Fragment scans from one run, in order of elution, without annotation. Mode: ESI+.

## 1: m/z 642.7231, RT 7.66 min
642.722:100 625.695:19 177.170:10 133.130:10 626.693:7 221.212:3 175.153:3 415.399:3 89.088:2 117.126:2 239.226:2 134.136:2 265.251:2 283.269:1 135.144:1 111.153:1 97.130:1 371.355:1

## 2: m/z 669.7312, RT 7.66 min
669.731:100 177.169:37 133.131:31 347.368:29 459.425:21 283.353:19 371.350:12 265.244:11 89.089:10 239.222:9 329.259:8 221.216:8 667.689:8 117.129:7 327.311:7 666.651:7 667.651:7 652.702:7

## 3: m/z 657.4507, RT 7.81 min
657.449:100 339.282:10 383.316:9 655.424:7 541.416:7 340.288:5 655.511:5 638.476:5 654.439:4 227.130:4 89.063:4 173.134:4 605.465:4 273.257:4 339.150:3 355.181:3 436.332:3 132.048:3

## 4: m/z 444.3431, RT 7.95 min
444.342:100 117.091:80 175.133:43 173.153:41 442.363:30 115.110:21 234.177:17 425.377:17 441.343:14 273.235:14 116.114:13 303.234:13 118.093:13 187.152:12 309.215:12 149.056:11 110.106:11 137.128:10

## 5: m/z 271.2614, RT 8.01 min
271.259:100 179.106:22 201.181:22 245.946:22 230.133:21 145.123:19 255.122:19 235.205:18 253.226:18 247.958:17 211.149:15 251.200:14 76.899:6 179.041:6 91.020:4 125.092:4

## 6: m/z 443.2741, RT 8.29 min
443.270:100 359.032:10 441.354:7 127.076:6 143.068:5 283.258:5 105.034:5 137.071:5 163.141:5 230.195:5 128.086:4 345.185:4 308.217:4 95.082:4 194.167:4 398.362:4 233.199:4 156.076:4

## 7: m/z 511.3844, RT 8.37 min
173.153:100 115.112:63 117.091:61 175.133:46 509.380:29 233.174:28 231.197:21 291.218:15 116.114:13 174.158:11 176.133:8 367.266:8 349.259:8 307.245:7 191.162:7 81.031:6 118.095:6 249.207:6

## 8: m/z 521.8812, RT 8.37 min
173.152:100 115.111:72 441.352:50 519.362:21 521.876:17 429.280:17 231.193:16 117.092:15 174.156:15 116.115:14 214.155:14 442.353:13 81.031:11 272.195:11 520.368:11 185.131:10 233.172:8 175.130:8

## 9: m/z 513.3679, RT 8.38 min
117.090:100 173.153:88 175.131:69 115.111:65 233.173:41 231.193:20 214.151:17 185.134:15 174.155:14 371.238:14 289.236:12 291.219:11 249.204:9 81.033:9 307.247:8 369.262:8 251.180:8 511.394:7

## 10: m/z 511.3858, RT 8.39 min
115.111:100 173.152:93 175.133:50 117.091:48 233.173:41 231.194:30 509.380:27 291.215:15 289.236:14 81.031:10 174.155:9 101.097:8 234.173:8 116.117:8 249.202:8 349.259:7 185.136:6 365.296:5

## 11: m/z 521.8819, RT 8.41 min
441.351:100 173.153:27 115.110:23 442.360:18 117.092:6 249.204:5 520.358:5 443.357:5 231.145:5 239.129:5 272.196:5 519.372:5 231.192:4 427.289:4 175.131:4 199.150:4 179.112:4 170.994:3

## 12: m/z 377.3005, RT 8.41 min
377.300:100 93.074:35 223.103:27 113.059:25 220.143:23 375.339:23 109.098:23 176.963:21 95.085:21 121.066:21 141.019:20 97.066:20 157.104:20 290.210:19 362.188:17 181.116:17 157.088:16 321.261:16

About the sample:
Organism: Homo sapiens
MS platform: maXis
Preparation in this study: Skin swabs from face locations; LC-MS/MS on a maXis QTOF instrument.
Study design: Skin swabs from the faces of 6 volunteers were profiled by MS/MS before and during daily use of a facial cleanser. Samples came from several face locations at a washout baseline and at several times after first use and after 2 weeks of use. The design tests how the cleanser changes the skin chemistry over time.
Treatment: no cleanser (washout, water only)
Material: facial skin swab
Time: end of washout, week 4
Dataset: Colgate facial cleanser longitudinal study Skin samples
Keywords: Facial cleanser, skin, temporal
